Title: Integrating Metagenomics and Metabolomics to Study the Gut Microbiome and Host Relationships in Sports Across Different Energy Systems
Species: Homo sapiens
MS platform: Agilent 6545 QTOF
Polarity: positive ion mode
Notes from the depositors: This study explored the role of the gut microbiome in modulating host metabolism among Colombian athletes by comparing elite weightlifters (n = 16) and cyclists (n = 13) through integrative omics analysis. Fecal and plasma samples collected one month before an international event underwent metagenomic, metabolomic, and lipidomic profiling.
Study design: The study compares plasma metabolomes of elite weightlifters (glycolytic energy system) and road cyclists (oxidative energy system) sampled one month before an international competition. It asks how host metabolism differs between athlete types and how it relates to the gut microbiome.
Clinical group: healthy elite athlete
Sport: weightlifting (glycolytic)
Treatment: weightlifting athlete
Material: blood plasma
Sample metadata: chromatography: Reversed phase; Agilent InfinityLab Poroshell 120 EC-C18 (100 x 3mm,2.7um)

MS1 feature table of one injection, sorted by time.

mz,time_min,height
464.315,13.13,3.8e3
538.244,13.13,3.7e3
529.375,13.13,3.6e3
619.310,13.13,3.0e3
505.351,13.13,2.3e3
121.101,13.13,2.2e3
479.333,13.13,1.8e3
249.186,13.13,1.8e3
310.311,13.13,1.8e3
504.347,13.13,1.5e3
817.592,13.13,1.3e3
465.357,13.13,1.2e3
311.314,13.13,1.1e3
619.492,13.15,4.9e3
360.290,13.15,4.3e3
107.049,13.15,3.8e3
904.479,13.15,3.6e3
517.373,13.15,2.2e3
221.191,13.15,1.8e3
323.278,13.15,1.7e3
920.454,13.15,1.5e3
860.497,13.15,1.3e3
74.938,13.15,1.3e3
209.154,13.15,1.2e3
866.522,13.15,1.1e3
886.510,13.15,1.1e3
485.349,13.17,3.8e3
247.206,13.17,1.9e3
862.509,13.17,1.4e3
781.610,13.17,1.3e3
185.118,13.17,1.2e3
353.268,13.17,1.2e3
441.321,13.18,3.5e3
809.647,13.18,3.0e3
291.232,13.18,2.5e3
791.575,13.18,2.0e3
824.556,13.18,1.7e3
331.263,13.18,1.6e3
271.154,13.18,1.6e3
725.558,13.18,1.5e3
458.386,13.18,1.4e3
556.443,13.20,5.3e3
397.296,13.20,3.0e3
548.403,13.20,2.2e3
414.323,13.20,2.2e3
616.266,13.20,1.9e3
488.283,13.20,1.9e3
580.291,13.22,7.2e3
606.286,13.22,3.3e3
620.295,13.22,3.1e3
808.032,13.22,3.0e3
799.540,13.22,2.1e3
812.558,13.22,1.6e3
561.819,13.22,1.4e3
722.553,13.22,1.2e3
626.297,13.23,8.2e3
623.292,13.23,7.5e3
1070.217,13.23,7.0e3
550.830,13.23,6.8e3
812.513,13.23,6.7e3
125.000,13.23,6.2e3
543.344,13.23,5.9e3
869.374,13.23,5.6e3
314.029,13.23,5.5e3
535.357,13.23,4.7e3
797.038,13.23,4.4e3
550.387,13.23,4.3e3
258.111,13.23,4.3e3
627.471,13.23,4.2e3
641.451,13.23,4.0e3
566.341,13.23,3.7e3
805.026,13.23,3.5e3
592.347,13.23,3.4e3
1067.209,13.23,3.0e3
825.003,13.23,2.6e3
943.114,13.23,2.2e3
166.063,13.23,2.2e3
681.431,13.23,2.0e3
864.481,13.23,2.0e3
618.264,13.23,1.5e3
926.138,13.23,1.3e3
487.280,13.25,6.8e3
619.295,13.25,4.7e3
1091.701,13.25,3.6e3
316.025,13.25,2.1e3
843.492,13.25,1.6e3
937.132,13.25,1.4e3
503.255,13.25,1.3e3
549.363,13.27,2.2e3
891.355,13.27,2.0e3
680.430,13.27,1.7e3
682.435,13.27,1.6e3
613.259,13.27,1.6e3
798.639,13.27,1.4e3
833.347,13.27,1.3e3
841.487,13.27,1.3e3
925.292,13.27,1.2e3
646.279,13.28,8.1e3
798.599,13.28,1.7e3
601.472,13.28,1.5e3
177.112,13.28,1.4e3
680.218,13.28,1.4e3
644.496,13.30,3.2e3
781.600,13.30,1.6e3
587.456,13.30,1.3e3
662.253,13.32,2.2e3
73.945,13.32,1.5e3
747.608,13.32,1.5e3
807.638,13.32,1.2e3
720.585,13.33,1.2e3
263.237,13.33,1.1e3
675.509,13.33,1.1e3
281.051,13.36,3.0e3
461.324,13.36,1.5e3
486.378,13.38,2.5e3
230.248,13.38,1.4e3
71.086,13.38,1.2e3
754.570,13.38,1.2e3
285.243,13.40,3.5e3
788.668,13.40,1.8e3
592.471,13.40,1.5e3
742.624,13.40,1.2e3
376.320,13.41,3.7e3
282.280,13.41,3.2e3
529.350,13.41,2.2e3
150.026,13.41,1.8e3
223.170,13.41,1.6e3
121.039,13.41,1.5e3
399.251,13.43,1.7e3
277.216,13.43,1.5e3
861.503,13.43,1.3e3
763.559,13.43,1.2e3
583.326,13.45,6.0e3
776.574,13.45,1.9e3
906.511,13.45,1.5e3
781.617,13.45,1.5e3
601.481,13.45,1.5e3
346.009,13.45,1.5e3
247.205,13.45,1.3e3
930.496,13.45,1.3e3
902.482,13.45,1.2e3
631.482,13.45,1.2e3
468.442,13.46,4.2e3
121.073,13.46,1.2e3
502.329,13.48,1.6e3
864.505,13.48,1.5e3
865.489,13.48,1.2e3
799.669,13.48,1.2e3
503.334,13.50,3.1e3
219.175,13.50,1.9e3
125.000,13.50,1.4e3
239.149,13.50,1.2e3
719.570,13.50,1.2e3
747.598,13.50,1.2e3
872.538,13.50,1.2e3
572.369,13.51,3.3e3
97.101,13.51,2.8e3
281.051,13.51,2.1e3
97.065,13.51,2.0e3
287.222,13.51,2.0e3
805.609,13.51,1.9e3
101.060,13.51,1.5e3
157.122,13.53,3.2e3
688.522,13.53,3.0e3
167.107,13.53,2.5e3
149.096,13.53,2.0e3
81.070,13.53,1.7e3
771.574,13.53,1.6e3
117.935,13.53,1.5e3
112.099,13.53,1.4e3
688.547,13.53,1.2e3
282.279,13.55,3.3e3
507.365,13.55,3.1e3
745.560,13.55,1.2e3
505.351,13.56,7.3e3
644.494,13.56,3.8e3
228.233,13.58,3.6e3
223.169,13.58,3.2e3
468.345,13.58,2.6e3
692.495,13.58,2.1e3
386.382,13.58,2.1e3
115.964,13.58,1.6e3
815.693,13.58,1.2e3
463.342,13.60,2.0e3
579.220,13.60,1.8e3
488.313,13.60,1.7e3
445.329,13.60,1.2e3
199.169,13.61,5.1e3
600.469,13.61,4.8e3
485.324,13.61,2.5e3
55.055,13.61,2.3e3
604.442,13.61,2.1e3
274.180,13.61,1.8e3
890.532,13.61,1.7e3
923.499,13.61,1.4e3
552.403,13.63,7.1e3
648.468,13.63,2.4e3
344.317,13.63,1.7e3
617.475,13.63,1.6e3
736.521,13.63,1.6e3
602.432,13.63,1.2e3
921.455,13.65,1.9e3
556.442,13.66,5.6e3
574.264,13.66,2.7e3
746.569,13.66,2.3e3
862.497,13.66,1.4e3
906.524,13.66,1.4e3
672.491,13.66,1.2e3
866.528,13.66,1.2e3
580.416,13.68,2.7e3
105.033,13.68,2.1e3
536.166,13.68,1.4e3
512.414,13.69,7.1e3
532.374,13.69,5.9e3
530.359,13.69,3.3e3
249.185,13.69,1.6e3
230.249,13.69,1.4e3
718.601,13.69,1.3e3
561.414,13.71,3.9e3
558.405,13.71,3.6e3
139.003,13.71,1.7e3
811.559,13.71,1.7e3
725.557,13.71,1.7e3
922.463,13.71,1.3e3
468.390,13.73,7.0e3
425.215,13.73,4.9e3
129.018,13.73,3.6e3
399.327,13.73,3.2e3
185.081,13.73,2.9e3
111.008,13.73,2.4e3
797.591,13.73,2.1e3
449.362,13.73,2.0e3
489.356,13.73,1.9e3
560.415,13.73,1.4e3
823.534,13.73,1.2e3
223.170,13.73,1.2e3
538.387,13.74,6.7e3
376.319,13.74,6.0e3
481.351,13.74,4.7e3
339.271,13.74,2.7e3
451.364,13.74,1.7e3
121.072,13.74,1.4e3
62.929,13.74,1.4e3
282.279,13.74,1.3e3
887.503,13.74,1.3e3
325.180,13.76,7.9e3
424.364,13.76,5.5e3
479.372,13.76,4.2e3
407.337,13.76,3.9e3
319.299,13.76,3.8e3
536.391,13.76,2.5e3
195.122,13.76,1.8e3
823.545,13.76,1.7e3
122.054,13.76,1.4e3
491.373,13.76,1.2e3
363.312,13.78,6.6e3
568.459,13.78,2.7e3
885.501,13.78,2.2e3
118.967,13.78,2.1e3
165.055,13.78,1.6e3
205.123,13.78,1.5e3
74.938,13.78,1.4e3
386.233,13.79,4.5e3
297.242,13.79,2.3e3
445.332,13.79,1.8e3
797.655,13.79,1.5e3
773.620,13.79,1.5e3
577.407,13.79,1.4e3
658.511,13.79,1.3e3
636.463,13.79,1.2e3
107.049,13.81,3.4e3
380.337,13.81,1.8e3
421.331,13.81,1.5e3
754.573,13.81,1.5e3
866.500,13.81,1.4e3
628.464,13.81,1.3e3
85.942,13.83,4.3e3
514.376,13.83,2.7e3
87.936,13.83,2.1e3
406.330,13.83,2.1e3
816.640,13.83,2.0e3
492.370,13.83,1.6e3
863.512,13.83,1.3e3
599.504,13.83,1.3e3
520.337,13.83,1.2e3
341.287,13.83,1.2e3
416.366,13.83,1.1e3
678.508,13.84,1.9e3
910.513,13.84,1.5e3
858.493,13.84,1.5e3
924.490,13.84,1.4e3
779.541,13.84,1.4e3
337.168,13.84,1.3e3
281.248,13.86,4.9e3
485.382,13.86,2.2e3
718.569,13.86,1.8e3
794.525,13.86,1.8e3
890.500,13.86,1.6e3
764.558,13.86,1.6e3
117.935,13.86,1.4e3
277.217,13.86,1.2e3
456.405,13.88,7.7e3
388.394,13.88,4.7e3
896.452,13.88,1.5e3
253.253,13.88,1.3e3
795.688,13.88,1.3e3
631.483,13.88,1.2e3
785.734,13.88,1.2e3
507.273,13.89,7.7e3
300.290,13.89,6.4e3
619.491,13.89,6.1e3
507.366,13.89,5.8e3
133.101,13.89,5.1e3
189.113,13.89,3.2e3
485.354,13.89,1.9e3
524.250,13.89,1.7e3
461.325,13.89,1.5e3
431.352,13.89,1.4e3
886.529,13.89,1.4e3
830.612,13.89,1.2e3
127.075,13.89,1.2e3
750.499,13.91,2.2e3
864.487,13.91,1.9e3
93.956,13.91,1.9e3
864.509,13.91,1.4e3
338.377,13.91,1.4e3
764.525,13.91,1.4e3
916.516,13.91,1.3e3
86.941,13.91,1.1e3
447.347,13.93,4.1e3
383.204,13.93,2.1e3
717.551,13.93,1.9e3
429.337,13.93,1.8e3
872.540,13.93,1.4e3
944.466,13.93,1.2e3
904.478,13.94,7.8e3
536.406,13.94,4.9e3
531.366,13.94,2.1e3
448.350,13.94,2.0e3
889.528,13.94,1.8e3
271.319,13.94,1.8e3
719.574,13.94,1.7e3
907.494,13.94,1.7e3
865.521,13.94,1.6e3
828.552,13.94,1.6e3
149.132,13.94,1.5e3
346.009,13.94,1.4e3
75.954,13.94,1.4e3
788.554,13.94,1.3e3
785.710,13.94,1.3e3
533.383,13.94,1.3e3
249.185,13.94,1.2e3
874.467,13.94,1.2e3
797.590,13.96,2.3e3
628.375,13.96,1.5e3
865.489,13.96,1.4e3
101.060,13.96,1.4e3
854.463,13.96,1.3e3
932.498,13.96,1.3e3
96.938,13.96,1.3e3
856.582,13.96,1.3e3
719.540,13.96,1.2e3
534.392,13.96,1.2e3
473.360,13.96,1.2e3
833.651,13.96,1.2e3
585.374,13.96,1.2e3
820.527,13.98,6.0e3
620.495,13.98,2.8e3
479.372,13.98,2.6e3
491.374,13.98,1.7e3
931.497,13.98,1.2e3
799.598,13.98,1.2e3
431.392,13.98,1.2e3
887.518,13.98,1.2e3
263.238,13.98,1.1e3
920.453,13.99,2.5e3
718.577,13.99,2.3e3
403.360,13.99,1.3e3
592.471,13.99,1.3e3
516.389,13.99,1.2e3
450.319,14.01,3.3e3
706.475,14.01,2.0e3
725.556,14.01,1.7e3
846.541,14.01,1.7e3
536.166,14.01,1.5e3
99.967,14.01,1.3e3
717.556,14.02,2.5e3
501.395,14.02,2.1e3
141.114,14.04,2.2e3
662.449,14.04,1.9e3
584.487,14.04,1.8e3
169.086,14.06,7.3e3
587.216,14.06,6.9e3
85.028,14.06,6.4e3
81.070,14.06,5.8e3
77.039,14.06,5.7e3
141.091,14.06,5.4e3
123.081,14.06,5.3e3
103.039,14.06,5.1e3
135.080,14.06,5.1e3
